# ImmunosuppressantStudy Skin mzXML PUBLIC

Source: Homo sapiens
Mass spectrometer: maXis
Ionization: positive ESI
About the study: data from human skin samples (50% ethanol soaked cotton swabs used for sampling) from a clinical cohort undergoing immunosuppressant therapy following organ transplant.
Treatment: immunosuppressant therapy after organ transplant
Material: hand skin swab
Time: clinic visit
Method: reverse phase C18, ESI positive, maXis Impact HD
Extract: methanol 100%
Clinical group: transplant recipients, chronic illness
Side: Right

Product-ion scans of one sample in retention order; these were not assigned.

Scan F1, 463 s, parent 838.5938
mz,intensity
133.0845,2
177.1120,2
184.0747,1
227.1406,1
309.1858,1
337.1320,1
415.1923,1
523.3620,2
524.3538,1
834.6396,2
835.5358,1
835.6031,1
835.6251,1
838.5934,100

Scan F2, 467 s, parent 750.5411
mz,intensity
80.0581,2
89.0553,2
97.0691,2
161.1353,2
167.1059,4
184.0705,2
199.1106,2
207.1270,2
222.1531,2
227.1210,3
227.1977,2
262.1636,2
283.2639,3
287.1846,2
358.3445,2
431.2844,2
445.3090,2
447.2821,2
449.3186,2
505.3451,2
679.4829,2
690.5377,2
714.4259,2
747.4910,5
748.4771,2
748.5405,2
748.8124,2
750.5406,100

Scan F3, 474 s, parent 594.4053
mz,intensity
87.0430,11
89.0596,44
102.0669,16
117.0910,14
131.0695,9
133.0859,100
144.0770,22
166.0909,14
175.0959,10
177.1118,71
178.1154,10
188.1028,10
221.1381,28
283.1746,20
289.1608,11
309.1872,11
333.1887,20
375.2002,19
377.2153,26
378.2208,12
421.2391,23
437.2329,12
481.2580,10
485.3418,10
507.2836,10
525.2883,14
569.3120,13

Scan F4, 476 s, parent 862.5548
mz,intensity
89.0602,2
117.0901,1
133.0857,5
134.0897,1
144.0777,2
166.0895,2
177.1122,5
188.1025,2
199.0932,1
210.1146,1
221.1363,2
232.1275,1
254.1445,1
283.1746,2
331.1737,1
333.1882,1
336.2558,1
341.3399,1
377.2151,2
385.3669,1
421.2386,2
513.3763,1
818.5258,1
819.0317,2
859.4738,1
860.0731,4
860.5743,3
862.5542,100

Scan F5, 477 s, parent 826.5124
mz,intensity
89.0610,9
93.0359,4
97.1031,6
123.0434,5
133.0850,21
146.0888,5
177.1113,7
265.1643,4
283.2579,5
284.1619,4
311.2948,8
351.2140,4
423.3056,55
424.3092,30
427.1502,5
448.3313,4
455.3315,5
533.8055,5
539.2625,4
583.3780,4
608.3926,4
702.3938,5
796.5153,34
797.0100,36
797.5133,15
823.5585,5
825.0094,7
826.5160,100

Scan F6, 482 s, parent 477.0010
mz,intensity
89.0603,42
90.0637,28
109.0811,25
113.1301,28
133.0866,34
144.0764,28
146.0865,28
177.1119,100
218.1026,28
223.1496,29
233.1109,35
331.1761,28
333.1851,48
349.1840,40
350.1850,33
377.2155,56
421.2346,37
443.2976,28

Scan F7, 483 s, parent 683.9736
mz,intensity
89.0599,36
102.0678,10
117.0906,8
124.0805,7
133.0861,100
134.0892,7
144.0769,16
146.0933,5
155.0992,7
166.0907,13
175.0956,5
177.1124,64
188.1032,14
199.1251,5
210.1158,7
221.1382,23
232.1293,7
265.1642,6
283.1743,11
289.1631,6
309.1893,6
333.1888,17
377.2149,23
419.2245,7
421.2405,16
463.2497,6
657.3679,9

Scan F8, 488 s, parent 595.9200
mz,intensity
89.0597,43
102.0676,7
117.0908,7
124.0799,6
131.0692,6
133.0860,100
134.0882,6
144.0767,15
166.0901,9
175.0960,7
177.1119,54
188.1035,10
221.1377,20
239.1487,6
265.1638,6
283.1736,12
289.1627,6
333.1873,22
375.1983,7
377.2143,24
378.2186,6
419.2255,7
421.2402,16
457.3120,6
463.2496,6
513.3762,6
569.3133,15

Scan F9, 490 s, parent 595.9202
mz,intensity
85.1023,8
89.0595,39
117.0909,9
133.0856,100
134.0891,10
144.0751,9
177.1120,75
178.1151,11
221.1379,12
265.1654,7
283.1759,17
333.1889,25
375.1997,9
377.2120,29
419.2248,7
421.2407,14
463.2566,7
469.3455,7
471.3288,9
499.3624,7
523.2783,7
525.2850,8
569.3185,13
570.3239,8
593.4492,18
593.9526,12

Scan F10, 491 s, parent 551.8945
mz,intensity
89.0596,43
102.0673,9
117.0907,8
133.0858,100
134.0890,7
144.0778,6
177.1121,57
188.1037,7
221.1373,17
239.1510,8
283.1750,11
289.1606,9
331.1731,7
333.1881,23
375.1992,8
377.2147,22
419.2233,7
421.2411,18
465.2652,6
481.2628,9
507.2769,6
525.2886,17
526.2932,7
529.3670,6

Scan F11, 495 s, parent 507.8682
mz,intensity
89.0594,56
133.0856,100
134.0893,15
144.0756,21
177.1116,58
221.1405,15
283.1695,21
289.1592,22
333.1885,19
377.2170,32
414.2800,13
421.2419,32
429.2868,13
435.2233,20
441.3156,15
443.2971,14
457.3210,15
471.3251,19
481.2616,16
482.2810,14
501.3438,17
505.3388,13

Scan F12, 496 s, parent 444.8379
mz,intensity
86.0868,95
97.0667,86
97.1017,100
107.0522,72
109.0623,93
109.1031,79
115.0721,100
124.0395,84
125.0218,88
145.0916,84
151.1455,79
243.2113,77
320.2599,70
321.2570,79
381.3527,86
409.3318,63
425.3291,72
437.2311,84
443.3291,74

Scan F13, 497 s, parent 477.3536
mz,intensity
109.0664,4
124.0406,4
153.0958,5
155.1056,4
165.0851,4
221.1125,4
320.2511,4
321.2658,6
361.1992,4
474.4183,3
475.3306,3
477.3533,100

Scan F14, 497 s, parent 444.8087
mz,intensity
89.0647,50
123.0788,64
133.0898,54
141.0897,49
177.0994,50
191.1029,100
199.1552,46
204.1115,53
227.1407,46
235.1241,47
237.1407,47
245.0876,51
257.1449,53
263.1803,51
335.1962,47
393.2122,29
437.2431,66
438.2349,46
443.2237,31
443.3077,61

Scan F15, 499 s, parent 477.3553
mz,intensity
95.0871,10
107.0819,6
117.0760,8
135.0782,9
153.0909,8
164.1448,7
173.9939,8
181.0866,7
221.0977,8
221.1421,8
249.2296,7
250.0634,10
299.0592,10
477.3529,100

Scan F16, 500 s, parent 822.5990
mz,intensity
121.0984,1
133.0847,3
134.0879,2
169.1111,1
173.1176,1
177.1188,2
275.1685,1
283.2639,3
295.1427,1
329.1511,1
330.1635,1
395.3610,1
413.2630,1
462.3243,1
515.3687,1
819.5748,3
820.4942,1
820.5682,2
820.6401,1
822.5988,100

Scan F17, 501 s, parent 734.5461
mz,intensity
249.1089,3
731.4696,10
732.4734,7
734.5464,100

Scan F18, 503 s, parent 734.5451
mz,intensity
85.1009,3
107.0417,3
157.0980,3
221.1388,4
225.1458,4
227.1286,4
249.1078,4
254.0911,4
283.2603,10
284.2665,3
312.2428,3
349.1615,3
389.1956,3
409.2160,4
411.3579,4
464.3340,4
465.2548,3
475.2418,3
505.3401,4
543.3665,4
577.3421,4
684.4119,4
731.3975,3
731.4724,19
732.4723,17
732.8706,3
733.0048,5
734.5456,100

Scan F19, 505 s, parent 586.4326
mz,intensity
85.1028,48
97.0624,73
117.0888,66
121.0699,46
122.0733,46
127.1100,47
137.0944,80
149.0974,66
163.1105,62
167.1115,100
177.1300,46
179.1804,48
184.1070,71
195.1015,61
197.0829,51
261.1519,49
263.1605,70
293.1708,72
294.1826,80
307.1884,65
331.1458,66
347.2610,56
416.3493,46
429.2516,46
429.2877,53
437.2580,48
452.3416,49
542.7640,47

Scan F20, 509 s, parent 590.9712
mz,intensity
85.1003,21
97.1029,36
117.0926,72
125.1232,22
183.2143,28
195.0613,26
199.0918,27
227.1237,27
253.2921,30
263.1618,37
307.1865,26
310.3143,26
311.3219,29
331.2129,22
333.1674,34
333.2083,22
335.1544,21
335.1848,22
351.2773,22
369.3687,29
373.2516,23
525.4141,28
554.4449,27
563.3810,49
564.3852,21
569.4413,23
583.5057,22
589.4084,100

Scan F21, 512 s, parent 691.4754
mz,intensity
97.1011,7
125.0951,6
189.1099,8
209.1125,12
227.1276,10
255.1280,7
267.1594,8
333.2000,7
334.1720,6
363.2387,7
381.3360,9
409.2549,7
415.2314,7
431.2745,7
432.2877,8
433.2215,9
435.2357,15
437.2159,11
437.2476,6
497.3883,6
503.3701,7
505.3487,15
507.3623,6
519.3682,8
531.3577,8
688.4676,14
689.4655,69
691.4717,100

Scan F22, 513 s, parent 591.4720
mz,intensity
85.0990,8
105.0696,14
109.1002,9
117.0926,16
124.0838,9
125.1290,7
133.1024,10
217.1268,8
253.2888,7
263.1614,19
273.1583,8
277.1434,7
292.3028,8
311.3292,7
369.3755,18
370.3710,10
371.2414,22
389.2519,9
429.2896,14
431.2958,14
439.1984,8
447.3000,10
505.3353,11
525.4192,12
563.3730,18
564.3815,8
574.4464,8
589.4067,100

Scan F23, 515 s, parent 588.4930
mz,intensity
97.1009,38
99.0442,30
111.1121,42
117.0898,71
165.1277,42
183.2095,61
211.2407,39
253.2907,64
305.1740,44
309.2296,32
311.3260,37
331.2066,39
333.1706,30
335.1851,30
349.2702,34
350.2776,35
369.3694,39
371.2399,43
389.2594,35
427.3474,70
429.2797,83
431.3029,48
432.3186,37
487.3277,42
526.3992,41
563.3707,100
564.3776,30
568.4557,31

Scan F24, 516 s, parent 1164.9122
mz,intensity
112.1183,2
113.1285,2
117.0884,2
127.1467,1
151.0378,1
169.1976,1
175.1338,2
183.2120,2
233.1744,1
253.2910,3
254.2922,1
311.3292,3
312.3366,2
317.1721,1
369.3695,3
370.3775,3
371.3452,1
573.4121,2
616.4303,1
627.3558,1
760.5233,1
1002.4078,1
1159.9658,2
1160.9563,5
1161.2134,1
1161.9667,2
1162.8331,1
1164.9120,100

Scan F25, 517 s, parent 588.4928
mz,intensity
85.1007,76
89.0627,39
99.1174,49
111.1163,40
112.1111,39
117.0885,51
141.1667,42
151.1551,40
159.1126,40
177.0911,37
195.2113,37
251.2730,50
253.2890,71
263.1611,51
271.1320,37
273.1607,45
305.1703,38
311.3287,100
361.2752,42
395.3701,59
411.3587,38
429.2883,46
430.2775,50
447.2972,67
487.3248,60
545.3508,41
563.3721,61
565.4733,53

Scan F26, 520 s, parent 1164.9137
mz,intensity
85.1033,1
125.1353,1
155.1779,2
167.0895,1
170.1978,1
183.2128,3
197.2295,2
207.0974,1
233.1776,2
253.2871,3
311.3282,4
369.3731,1
370.3741,2
371.3748,2
426.2165,1
560.5163,1
574.4134,2
617.4567,1
631.4543,1
1159.9519,1
1160.8271,2
1160.9614,4
1161.9592,3
1162.6727,1
1162.8773,1
1162.9520,1
1163.0193,1
1164.9130,100

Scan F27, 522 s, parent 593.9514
mz,intensity
85.1016,4
95.0866,3
101.0729,4
117.0932,4
133.0994,3
137.0951,6
139.0748,3
151.1129,2
153.0901,6
167.1043,3
169.1915,3
183.1004,5
195.1017,6
222.2303,3
253.2885,2
311.2553,3
311.3286,3
371.2429,3
429.2835,3
432.3049,2
447.2854,3
505.3289,4
563.3762,4
590.9021,7
591.4134,6
591.8966,3
592.3591,3
593.9492,100

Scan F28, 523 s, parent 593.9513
mz,intensity
85.1038,4
101.0689,3
133.1000,2
145.1021,2
149.0940,3
151.1104,6
165.0901,2
167.1062,5
169.0815,2
183.1002,6
195.1026,4
211.2398,2
253.2887,6
277.1788,3
295.1896,3
315.1545,3
389.2509,2
429.2792,4
488.3269,3
489.3442,3
505.3318,3
563.3776,6
564.3716,5
566.4942,3
591.4183,6
591.4586,4
592.4343,5
593.9503,100

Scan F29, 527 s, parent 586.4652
mz,intensity
81.0717,12
95.0868,11
111.0789,14
115.0774,10
117.0919,23
121.0994,8
147.1191,7
151.1166,8
160.1185,7
161.1342,10
175.1312,10
177.1341,6
182.1090,7
206.2050,7
227.0930,6
227.1245,8
245.1348,6
253.2831,7
263.1606,11
284.2666,7
303.1579,9
305.1745,18
306.1743,7
317.1730,100
318.1719,7
383.3481,9
395.3631,8
412.3733,8

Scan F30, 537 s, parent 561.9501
mz,intensity
128.0729,29
135.0806,21
151.0820,23
160.1232,20
175.1314,29
232.1047,23
233.1723,25
239.1444,22
251.1219,29
258.2126,30
261.1460,35
264.2670,22
277.1404,45
278.1781,20
282.2809,36
303.1882,31
305.1705,29
331.2012,31
389.3063,23
404.3138,25
409.1884,22
430.2841,22
431.3051,22
505.3357,33
559.3842,36
559.4318,80
559.5162,100
560.3868,49

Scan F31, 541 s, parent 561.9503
mz,intensity
93.0724,11
109.0996,14
111.1161,11
117.0953,10
208.1398,10
261.1464,100
262.1494,24
275.1625,41
277.1404,14
281.2988,11
284.2659,10
315.9914,11
371.2421,14
399.3548,10
401.7297,10
454.3642,11
487.3250,13
505.3352,12
505.3805,11
544.4077,10
559.4335,44
559.5154,45
560.2896,10
560.4352,14

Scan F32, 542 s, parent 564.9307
mz,intensity
109.1034,5
124.0863,4
167.1103,6
173.0974,8
237.1165,5
239.2495,4
281.2916,7
282.2908,6
283.2828,4
284.2933,4
295.1808,5
307.1935,5
310.3163,9
311.1573,4
311.1819,4
349.1425,5
389.2557,4
391.2385,4
429.2788,7
431.3002,7
497.3660,4
504.4034,4
505.3299,5
556.0120,5
562.4155,12
563.3855,19
563.4284,32
564.9315,100

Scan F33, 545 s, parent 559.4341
mz,intensity
193.1236,6
261.1472,5
275.1612,100
276.1646,15
277.1673,5
557.4189,7
559.4326,20

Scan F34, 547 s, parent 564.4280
mz,intensity
85.1010,2
145.1060,2
155.0659,2
233.1708,2
253.2870,2
263.1620,1
282.2788,2
310.3123,2
369.3719,2
371.2397,2
431.2948,2
432.3039,1
447.2983,2
489.3431,2
515.3148,1
545.3826,2
561.3408,2
561.4162,2
564.4280,100

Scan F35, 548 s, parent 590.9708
mz,intensity
83.0868,8
85.0992,11
111.0280,9
165.0880,9
186.1594,9
227.1943,9
263.1602,51
263.2029,11
264.1697,17
277.1382,10
279.1566,12
303.1584,8
305.1714,100
306.1739,23
307.1718,10
309.3287,13
310.3127,30
319.1832,13
327.3362,21
335.2542,11
371.2327,14
389.2480,11
429.2747,10
447.2856,10
487.3222,12
563.3705,20
588.4453,8
589.4448,78

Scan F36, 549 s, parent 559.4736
mz,intensity
85.1048,25
113.1355,22
135.0784,20
137.0963,28
142.0792,24
149.0955,40
161.1077,22
167.1119,28
175.1156,34
193.1243,100
215.1257,29
273.1666,32
275.1605,52
289.1750,20
301.1838,33
369.3749,30
371.2425,33
429.2799,29
430.2810,34
431.2970,42
453.3603,20
484.3723,24
505.3336,28
515.3115,23
525.4174,21
539.4266,29
557.4204,76
557.4759,27

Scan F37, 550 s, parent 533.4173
mz,intensity
95.0852,6
99.0463,7
105.0711,8
119.0853,7
122.1043,6
123.0723,9
143.0838,7
147.1209,8
148.1227,8
175.1148,7
193.1914,6
198.0769,9
201.1635,9
217.1155,7
262.1832,6
267.1205,7
281.2959,7
282.2770,14
299.3213,7
315.2277,7
324.1397,8
457.3653,6
487.2121,6
530.4121,7
530.8564,7
531.3897,9
531.4328,8
533.4158,100

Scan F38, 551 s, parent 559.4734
mz,intensity
117.0890,39
129.0191,37
133.1003,49
193.1173,39
253.2895,49
261.1478,31
273.1658,36
275.1648,41
303.1900,74
311.3317,30
371.2375,57
372.2473,30
373.2576,27
403.3179,66
429.2749,31
431.2948,35
445.3300,35
447.3011,32
487.3126,41
488.3276,32
505.3349,100
506.3326,27
515.3447,30
545.3500,39
557.4160,79

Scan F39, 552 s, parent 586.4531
mz,intensity
72.9838,6
101.1082,6
135.0968,6
149.1301,6
151.0404,6
151.1108,6
167.1072,11
169.1527,6
175.1029,9
209.1168,8
263.1650,10
267.1562,8
291.1706,7
299.1637,7
301.1769,100
302.1813,34
303.1555,11
303.1926,7
305.1709,49
306.1734,11
329.2078,7
330.2091,10
331.1902,11
333.1980,8
467.3566,6
583.4700,8
583.9015,6
586.4530,15

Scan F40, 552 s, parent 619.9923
mz,intensity
89.0582,29
91.0529,35
117.0933,50
147.1185,29
159.1153,25
167.1053,25
211.0943,83
264.1635,27
277.1381,31
318.1718,51
319.1827,26
333.1707,26
333.2030,54
333.9469,29
362.2368,39
363.2141,38
367.2286,27
371.2574,25
373.2473,26
395.3688,100
430.2802,28
431.2970,29
487.3174,27
511.3997,25
540.0063,40
573.3613,32
617.4702,98
618.4686,61

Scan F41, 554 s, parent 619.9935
mz,intensity
111.0811,22
127.1184,21
133.1067,21
153.0885,23
175.1286,28
177.1144,29
211.0954,58
233.1090,29
233.1749,24
269.2444,38
307.1889,73
307.2282,33
308.1949,32
317.1669,25
333.2030,53
333.9433,23
395.3656,21
396.3667,27
413.3819,28
439.3891,22
477.9850,29
506.3395,21
540.0176,28
563.3834,36
617.4723,100
618.4238,26

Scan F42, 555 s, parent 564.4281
mz,intensity
85.1003,1
111.1169,2
117.0902,1
227.2007,1
253.2845,1
255.1540,1
273.1738,1
282.2768,1
310.3081,2
313.2071,1
369.3840,1
371.2370,2
389.2563,2
429.2828,2
431.2951,1
447.2907,2
487.3299,1
505.3342,2
506.3347,1
564.4284,100

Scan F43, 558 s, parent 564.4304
mz,intensity
97.0667,1
115.0740,1
189.0911,1
191.0994,1
253.2883,1
273.1671,1
282.2766,1
310.3134,1
369.3781,1
371.2402,1
372.2419,1
373.2593,1
389.2499,1
429.2819,2
431.2958,1
448.3007,1
487.3318,1
497.3887,1
505.3362,2
506.3437,1
525.4113,1
564.4297,100

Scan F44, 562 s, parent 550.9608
mz,intensity
85.1012,79
117.0927,100
121.1012,40
133.1003,80
162.8978,44
175.1358,45
191.1074,41
251.1901,41
267.1584,52
269.1564,71
282.2767,54
283.2872,59
298.3488,74
299.3534,50
321.1398,39
329.1907,52
372.2495,73
373.2571,54
409.2184,39
429.2023,45
431.2967,46
484.3653,66
489.3455,51
503.3731,63
525.4168,41
547.4447,44
548.4322,63
549.4092,91

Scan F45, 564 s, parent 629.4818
mz,intensity
317.1758,100
318.1785,15
343.1900,4
347.2241,18
629.4791,20

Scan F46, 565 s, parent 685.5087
mz,intensity
185.1569,18
249.1059,5
361.2108,4
375.2221,5
401.2332,100
402.2386,24
403.2450,7
411.3685,4
429.2644,8
431.2818,11
682.5686,5
683.4942,18
683.5692,6
685.5068,48

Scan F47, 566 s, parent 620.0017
mz,intensity
85.1018,20
117.0931,30
141.1691,23
183.2108,22
197.2274,17
227.2031,100
228.2054,21
253.2919,23
305.1779,17
311.3334,17
369.3773,32
371.2491,17
373.2586,29
389.2526,27
429.2883,28
431.3009,23
447.2957,24
487.3242,23
505.3380,36
525.4236,20
563.3856,36
564.3848,19
565.4852,17
566.4910,21
617.4789,31

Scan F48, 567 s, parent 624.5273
mz,intensity
195.1030,4
315.1595,4
622.0402,5
622.4788,100
622.9802,79

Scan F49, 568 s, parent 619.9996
mz,intensity
85.1025,49
97.1024,41
113.1347,40
117.0923,88
141.1640,58
175.1368,50
183.1062,39
183.2126,47
198.2248,36
227.2025,100
253.2941,82
305.1752,43
311.3357,92
313.2014,54
369.3759,78
371.2458,35
372.2436,40
373.2656,58
374.2610,35
429.2862,82
447.2942,56
487.3289,50
505.3381,52
511.3960,59
545.3748,34
563.3827,79
617.4738,41
618.4720,46

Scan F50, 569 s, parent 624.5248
mz,intensity
151.1138,4
153.0936,5
167.1060,5
183.1027,10
195.1036,9
211.0966,4
213.1138,4
277.1822,5
622.0351,5
622.4764,100
622.9776,73

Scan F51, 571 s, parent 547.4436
mz,intensity
263.1661,100
264.1688,17
547.4423,18
